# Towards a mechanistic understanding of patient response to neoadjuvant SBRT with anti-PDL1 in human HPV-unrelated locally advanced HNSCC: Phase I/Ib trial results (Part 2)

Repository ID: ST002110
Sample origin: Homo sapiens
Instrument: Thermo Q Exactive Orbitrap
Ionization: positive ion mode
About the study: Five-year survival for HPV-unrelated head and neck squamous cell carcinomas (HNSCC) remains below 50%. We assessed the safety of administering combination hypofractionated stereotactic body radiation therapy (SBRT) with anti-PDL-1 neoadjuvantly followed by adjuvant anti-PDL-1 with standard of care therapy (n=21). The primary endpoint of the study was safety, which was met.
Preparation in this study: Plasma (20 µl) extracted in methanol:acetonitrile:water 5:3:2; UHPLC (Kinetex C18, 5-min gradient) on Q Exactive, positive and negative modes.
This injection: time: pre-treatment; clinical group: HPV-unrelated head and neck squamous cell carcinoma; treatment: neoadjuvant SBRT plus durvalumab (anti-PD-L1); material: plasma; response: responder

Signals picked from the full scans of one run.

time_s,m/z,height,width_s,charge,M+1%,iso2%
50,112.520,4.0e4,5,-,-,-
50,237.955,3.7e4,5,-,-,-
50,109.515,3.6e4,2,-,-,-
50,473.948,1.7e5,11,1,17,36
50,243.986,9.6e4,5,-,-,-
50,319.014,9.5e4,9,-,-,-
50,142.991,6.4e4,7,-,-,-
50,179.093,3.9e4,3,-,-,-
50,131.985,3.2e4,4,-,-,-
50,153.002,3.1e4,3,-,-,-
50,307.023,3.0e4,3,-,-,-
50,176.983,2.8e4,3,-,-,-
51,388.955,4.3e4,9,-,-,-
51,145.990,3.8e4,4,-,-,-
51,148.988,3.5e4,2,-,-,-
51,153.127,3.5e4,53,-,-,-
51,182.962,2.8e4,4,-,-,-
51,335.977,7.0e4,4,-,-,-
51,159.013,6.9e4,4,-,-,-
51,321.998,6.6e4,6,-,-,-
51,148.018,3.6e4,2,-,-,-
51,510.861,1.3e5,7,-,-,-
51,325.006,6.8e4,6,-,-,-
51,125.096,3.1e4,2,-,-,-
51,129.980,2.9e4,3,-,-,-
52,118.050,4.9e4,2,-,-,-
52,539.955,4.7e4,6,-,-,-
52,526.954,4.7e4,7,-,-,-
52,127.075,4.3e4,15,-,-,-
52,326.004,3.6e4,5,-,-,-
52,219.047,1.9e5,56,-,-,-
52,123.055,1.2e5,5,-,-,-
52,134.117,1.0e5,7,-,-,-
52,143.930,6.7e4,26,-,-,-
52,651.980,6.3e4,6,-,-,-
52,158.117,5.3e4,20,-,-,-
52,224.128,5.1e4,18,-,-,-
52,98.096,4.8e4,25,-,-,-
52,120.102,4.7e4,27,-,-,-
52,133.032,3.1e5,2,-,-,-
52,68.997,2.7e5,1,-,-,-
52,171.029,2.0e5,2,-,-,-
52,435.976,2.0e5,5,1,36,-
52,87.007,1.8e5,3,-,-,-
52,116.107,1.6e5,8,-,-,-
52,488.879,1.1e5,8,-,-,-
52,415.964,1.0e5,8,-,-,-
52,148.097,9.8e4,4,-,-,-
52,229.155,9.4e4,4,-,-,-
52,235.092,8.7e4,6,-,-,-
52,104.053,7.1e4,2,-,-,-
52,283.263,5.6e4,62,-,-,-
52,187.126,5.1e4,60,-,-,-
52,133.101,5.0e4,2,-,-,-
52,232.988,4.7e4,2,-,-,-
52,535.949,4.5e4,6,-,-,-
52,232.521,4.3e4,4,-,-,-
52,536.956,4.2e4,5,-,-,-
52,245.980,4.1e4,8,-,-,-
52,85.028,4.1e4,4,-,-,-
52,538.957,4.0e4,8,-,-,-
52,226.055,4.0e4,2,-,-,-
52,839.052,3.8e4,2,-,-,-
52,162.076,3.7e4,5,-,-,-
53,393.982,3.1e5,5,1,18,-
53,308.021,3.0e5,2,2,25,-
53,763.827,2.9e5,2,1,20,-
53,634.006,2.9e5,2,1,41,-
53,212.008,2.6e5,3,2,16,-
53,238.091,2.6e5,6,-,-,-
53,615.034,2.5e5,4,1,25,-
53,211.058,2.3e5,2,-,-,-
53,633.007,2.3e5,2,-,-,-
53,621.004,2.2e5,3,1,33,-
53,433.978,1.8e5,4,1,28,-
53,143.034,1.7e5,2,-,-,-
53,469.998,1.7e5,3,-,-,-
53,631.006,1.6e5,3,-,-,-
53,426.982,1.5e5,4,-,-,-
53,125.023,1.4e5,3,-,-,-
53,192.068,1.4e5,2,-,-,-
53,427.981,1.3e5,5,-,-,-
53,180.029,1.3e5,2,-,-,-
53,152.034,1.3e5,3,-,-,-
53,451.988,1.2e5,3,-,-,-
53,374.108,1.2e5,2,-,-,-
53,96.044,1.1e5,3,-,-,-
53,199.042,9.7e4,4,-,-,-
53,189.039,9.3e4,2,-,-,-
53,599.057,8.5e4,3,-,-,-
53,354.011,7.2e4,8,-,-,-
53,234.060,6.2e4,3,-,-,-
53,207.050,6.0e4,2,-,-,-
53,385.060,5.8e4,1,-,-,-
53,647.025,5.4e4,2,-,-,-
53,92.070,4.8e4,15,-,-,-
53,446.974,4.8e4,4,-,-,-
53,235.071,4.7e4,6,-,-,-
53,101.023,4.3e4,2,-,-,-
53,231.993,4.0e4,2,-,-,-
53,199.169,3.5e4,4,-,-,-
53,99.080,2.9e4,6,-,-,-
53,123.044,2.4e5,2,-,-,-
53,328.983,1.9e5,11,-,-,-
53,305.967,1.6e5,8,-,-,-
53,119.049,1.0e5,2,-,-,-
53,629.999,7.1e4,4,-,-,-
53,349.017,6.8e4,14,-,-,-
53,601.045,5.9e4,3,-,-,-
53,538.035,5.1e4,10,-,-,-
53,122.060,4.5e4,4,-,-,-
53,304.983,3.5e4,6,-,-,-
53,459.953,7.6e4,8,-,-,-
53,114.055,6.5e4,8,-,-,-
53,807.060,5.0e4,2,-,-,-
53,702.888,3.8e4,5,-,-,-
53,173.081,3.5e4,3,-,-,-
53,142.086,2.6e4,3,-,-,-
54,446.004,1.1e5,5,-,-,-
54,220.993,4.8e4,5,-,-,-
54,506.909,6.2e4,8,-,-,-
54,112.519,4.6e4,5,-,-,-
54,109.101,3.6e4,52,-,-,-
54,335.985,3.3e4,6,-,-,-
54,674.808,2.6e4,2,-,-,-
54,324.128,8.1e4,4,-,-,-
54,285.984,4.3e4,9,-,-,-
54,181.032,4.1e4,3,-,-,-
54,304.998,3.7e4,6,-,-,-
54,384.987,3.6e4,1,-,-,-
54,266.014,3.2e4,2,-,-,-
54,295.974,3.2e4,3,-,-,-
54,143.107,2.7e4,3,-,-,-
55,201.955,7.6e4,13,-,-,-
55,221.492,3.7e4,4,-,-,-
55,145.513,3.2e4,2,-,-,-
55,101.096,3.1e4,27,-,-,-
55,310.003,1.1e5,6,-,-,-
55,380.010,8.1e4,10,-,-,-
55,196.993,7.7e4,8,-,-,-
55,619.974,5.9e4,6,-,-,-
55,350.015,5.7e4,21,-,-,-
55,293.973,4.6e4,10,-,-,-
55,304.024,4.5e4,6,-,-,-
55,294.959,4.2e4,11,-,-,-
55,204.018,3.6e4,3,-,-,-
55,209.064,3.2e4,3,-,-,-
55,291.975,2.1e5,14,-,-,-
55,332.977,1.3e5,14,-,-,-
55,328.014,7.3e4,9,-,-,-
55,314.982,5.2e4,6,-,-,-
55,238.988,5.1e4,11,-,-,-
55,362.983,4.3e4,9,-,-,-
55,573.474,3.9e4,2,-,-,-
55,170.010,3.9e4,5,-,-,-
55,318.998,3.6e4,4,-,-,-
55,180.034,3.3e4,6,-,-,-
55,322.964,3.0e4,3,-,-,-
55,112.076,2.5e4,3,-,-,-
56,240.987,8.4e4,15,-,-,-
56,144.997,6.5e4,7,-,-,-
56,208.065,3.2e4,6,-,-,-
56,167.017,4.1e4,6,-,-,-
56,291.951,2.8e5,12,-,-,-
56,196.008,1.7e5,7,-,-,-
56,219.966,1.1e5,10,-,-,-
56,172.992,4.8e4,7,-,-,-
56,747.876,3.7e4,4,-,-,-
56,466.951,2.8e4,3,-,-,-
56,158.977,2.7e4,9,-,-,-
57,112.520,5.7e4,3,-,-,-
57,282.930,5.0e4,9,-,-,-
57,283.919,4.9e4,12,-,-,-
57,156.138,3.6e4,7,-,-,-
57,342.015,3.0e4,15,-,-,-
57,94.065,2.5e4,2,-,-,-
57,127.087,2.5e4,2,-,-,-
58,322.948,9.1e4,8,-,-,-
58,214.003,7.4e4,13,-,-,-
58,154.997,4.2e4,6,-,-,-
58,299.932,2.8e4,4,-,-,-
58,338.034,2.8e4,8,-,-,-
59,152.003,6.1e4,12,-,-,-
59,195.048,3.3e4,12,-,-,-
59,160.097,2.6e4,8,-,-,-
59,172.977,2.3e5,15,-,-,-
59,100.039,5.9e4,54,-,-,-
59,99.014,4.9e4,6,-,-,-
59,87.044,4.8e4,36,-,-,-
59,130.982,4.0e4,12,-,-,-
59,88.023,3.3e4,18,-,-,-
59,281.922,1.4e5,16,-,-,-
59,153.002,5.2e4,11,-,-,-
59,172.133,4.3e4,9,-,-,-
59,198.041,4.1e4,5,-,-,-
59,199.169,2.8e4,7,-,-,-
59,142.967,2.2e4,3,-,-,-
60,347.977,3.3e4,7,-,-,-
60,196.045,3.4e5,14,-,-,-
60,201.023,4.1e4,12,-,-,-
60,139.112,2.5e4,3,-,-,-
60,197.044,2.3e4,3,-,-,-
60,94.065,2.0e4,4,-,-,-
60,99.013,4.1e4,2,-,-,-
60,194.049,3.7e4,12,-,-,-
61,227.039,3.3e4,9,-,-,-
61,112.520,4.5e4,3,-,-,-
61,236.956,3.6e4,23,-,-,-
61,182.977,2.7e4,5,-,-,-
61,224.039,1.8e5,15,-,-,-
61,181.993,1.0e5,13,-,-,-
61,242.009,4.1e4,8,-,-,-
62,104.107,3.0e5,24,-,-,-
62,179.093,3.5e4,32,-,-,-
63,101.011,2.3e4,2,-,-,-
63,362.983,2.3e4,4,-,-,-
63,112.519,4.5e4,3,-,-,-
63,244.998,4.0e4,6,-,-,-
63,313.998,3.7e4,10,-,-,-
63,176.128,3.1e4,14,-,-,-
63,127.086,3.1e4,5,-,-,-
63,243.027,2.9e4,4,-,-,-
63,195.087,2.5e4,8,-,-,-
63,349.993,2.4e4,4,-,-,-
63,211.131,2.0e4,3,-,-,-
64,144.957,3.3e5,49,-,-,-
64,181.026,1.2e5,9,-,-,-
64,102.013,9.2e4,42,-,-,-
64,103.095,8.3e4,25,-,-,-
64,145.133,8.1e4,22,-,-,-
64,194.117,7.4e4,7,-,-,-
64,226.084,5.9e4,9,-,-,-
64,145.954,5.0e4,41,-,-,-
64,129.102,4.7e4,24,-,-,-
64,142.123,4.4e4,25,-,-,-
64,134.928,4.2e4,28,-,-,-
64,162.058,3.9e4,11,-,-,-
64,130.123,3.5e4,8,-,-,-
64,224.988,3.1e4,5,-,-,-
64,214.988,3.1e4,5,-,-,-
64,102.535,3.0e4,26,-,-,-
64,306.003,2.9e4,5,-,-,-
64,155.070,2.6e4,4,-,-,-
64,122.060,2.5e4,9,-,-,-
64,151.075,2.4e4,9,-,-,-
64,126.091,2.2e4,3,-,-,-
64,252.174,1.9e4,4,-,-,-
64,99.014,4.4e4,4,-,-,-
64,117.091,2.6e4,10,-,-,-
64,143.107,2.3e4,9,-,-,-
64,83.536,2.3e4,3,-,-,-
65,79.042,4.2e5,23,-,-,-
65,100.510,3.5e5,52,-,-,-
65,153.066,2.5e5,11,-,-,-
65,154.050,5.8e4,11,-,-,-
65,141.102,4.8e4,26,-,-,-
65,99.013,4.8e4,3,-,-,-
65,198.052,3.2e4,7,-,-,-
66,218.138,1.5e5,5,-,-,-
66,83.068,6.7e4,26,-,-,-
66,156.997,2.8e4,11,-,-,-
66,159.006,2.1e4,4,-,-,-
67,112.520,5.4e4,3,-,-,-
67,125.986,1.8e5,37,-,-,-
67,151.035,1.8e5,37,-,-,-
67,81.053,1.7e5,23,-,-,-
67,177.952,1.4e5,38,-,-,-
67,123.040,1.2e5,52,-,-,-
67,144.138,8.5e4,23,-,-,-
67,162.149,7.0e4,23,-,-,-
67,127.123,5.3e4,20,-,-,-
67,237.954,4.8e4,23,-,-,-
67,253.074,3.4e4,16,-,-,-
67,116.053,3.1e4,12,-,-,-
67,324.946,2.7e4,5,-,-,-
67,295.987,2.6e4,18,-,-,-
67,229.032,2.0e4,3,-,-,-
67,100.112,1.8e4,1,-,-,-
67,99.014,5.0e4,6,-,-,-
67,232.980,3.7e4,8,-,-,-
67,185.128,2.6e4,14,-,-,-
67,205.097,2.4e4,2,-,-,-
67,138.055,2.2e4,5,-,-,-
67,211.136,2.1e4,2,-,-,-
67,170.961,1.9e4,2,-,-,-
68,127.074,3.3e4,16,-,-,-
68,156.077,1.8e4,4,-,-,-
68,101.509,5.4e4,36,-,-,-
68,344.014,2.2e4,9,-,-,-
69,155.070,2.4e4,2,-,-,-
69,83.536,2.3e4,3,-,-,-
69,126.955,2.1e4,3,-,-,-
69,301.140,2.4e4,18,-,-,-
69,126.091,2.3e4,8,-,-,-
69,250.146,2.0e4,4,-,-,-
69,85.028,2.0e4,4,-,-,-
69,252.174,1.9e4,9,-,-,-
70,101.012,2.1e4,5,-,-,-
70,486.864,2.7e4,12,-,-,-
70,70.013,2.4e4,3,-,-,-
71,201.972,2.5e4,4,-,-,-
71,86.079,2.1e4,4,-,-,-
71,82.537,1.5e5,42,-,-,-
71,143.118,8.0e4,23,-,-,-
71,266.086,3.2e4,15,-,-,-
71,133.097,2.8e4,34,-,-,-
71,97.065,2.5e4,4,-,-,-
71,224.988,2.1e4,11,-,-,-
71,130.008,2.5e5,41,-,-,-
71,266.122,1.3e5,14,-,-,-
71,171.034,1.1e5,29,-,-,-
71,152.995,1.0e5,48,-,-,-
71,244.154,8.4e4,6,-,-,-
71,242.034,7.4e4,16,-,-,-
71,100.967,6.2e4,50,-,-,-
71,223.079,5.8e4,14,-,-,-
71,250.075,5.0e4,14,-,-,-
71,254.067,4.4e4,14,-,-,-
71,251.074,4.3e4,15,-,-,-
71,167.047,3.7e4,9,-,-,-
71,139.087,3.5e4,24,-,-,-
71,347.012,3.4e4,15,-,-,-
71,164.067,3.1e4,21,-,-,-
71,219.976,3.1e4,21,-,-,-
71,208.039,3.0e4,24,-,-,-
71,144.043,3.0e4,38,-,-,-
71,225.075,2.6e4,10,-,-,-
71,169.997,2.6e4,16,-,-,-
71,234.956,2.1e4,2,-,-,-
71,153.074,2.0e4,3,-,-,-
72,116.962,3.9e5,51,-,-,-
72,201.008,1.6e5,19,-,-,-
72,222.080,5.7e4,15,-,-,-
72,155.974,3.7e4,41,-,-,-
72,331.915,2.7e4,24,-,-,-
72,142.984,2.6e4,14,-,-,-
72,157.097,2.6e4,10,-,-,-
72,100.112,2.1e4,7,-,-,-
72,100.513,1.0e5,51,-,-,-
72,112.520,6.3e4,11,-,-,-
72,229.055,6.2e4,16,-,-,-
72,119.014,1.8e4,5,-,-,-
73,145.035,4.1e4,39,-,-,-
73,75.063,1.8e4,2,-,-,-
73,153.033,3.0e4,22,-,-,-
73,172.956,3.5e5,33,-,-,-
73,167.013,3.2e5,36,-,-,-
73,87.092,2.0e5,46,-,-,-
73,381.985,6.1e4,23,-,-,-
73,114.016,3.6e4,18,-,-,-
73,371.019,3.5e4,36,-,-,-
73,159.113,3.4e4,24,-,-,-
73,94.546,2.4e4,5,-,-,-
73,346.132,2.1e4,3,-,-,-
73,342.014,2.1e4,5,-,-,-
74,143.107,2.2e4,8,-,-,-
74,135.970,2.7e4,44,-,-,-
74,126.055,2.0e4,11,-,-,-
74,185.153,2.0e4,6,-,-,-
74,78.999,2.4e4,10,-,-,-
75,184.026,3.0e4,16,-,-,-
75,191.956,2.3e4,9,-,-,-
75,156.077,2.1e4,6,-,-,-
75,70.029,5.2e4,14,-,-,-
75,717.700,2.0e4,2,-,-,-
76,227.200,1.9e4,9,-,-,-
76,187.008,1.9e4,12,-,-,-
76,217.979,8.2e4,28,-,-,-
76,99.014,5.3e4,3,-,-,-
76,95.044,3.8e4,29,-,-,-
76,211.136,3.3e4,13,-,-,-
76,183.029,3.1e4,13,-,-,-
76,83.037,2.1e4,3,-,-,-
76,199.999,1.8e4,5,-,-,-
76,205.045,3.3e4,14,-,-,-
76,124.039,2.6e4,27,-,-,-
76,101.011,2.2e4,5,-,-,-
77,183.032,2.3e4,5,-,-,-
77,81.045,2.0e4,3,-,-,-
77,154.967,7.2e4,50,-,-,-
77,142.987,2.3e4,15,-,-,-
77,137.096,1.9e4,6,-,-,-
77,113.107,2.9e4,26,-,-,-
77,350.084,2.2e4,7,-,-,-
78,200.012,2.0e4,3,-,-,-
78,173.081,1.8e4,3,-,-,-
78,185.154,1.7e4,2,-,-,-
79,116.082,2.4e4,11,-,-,-
79,99.055,6.2e4,53,-,-,-
79,110.060,2.2e4,5,-,-,-
79,112.519,5.2e4,3,-,-,-
79,127.972,2.8e4,38,-,-,-
79,153.002,2.6e4,9,-,-,-
79,86.079,2.0e4,6,-,-,-
80,75.055,2.2e5,40,-,-,-
80,131.081,1.6e5,12,-,-,-
80,122.547,8.9e4,3,-,-,-
80,87.055,5.9e4,50,-,-,-
80,100.087,4.9e4,13,-,-,-
80,128.118,4.7e4,33,-,-,-
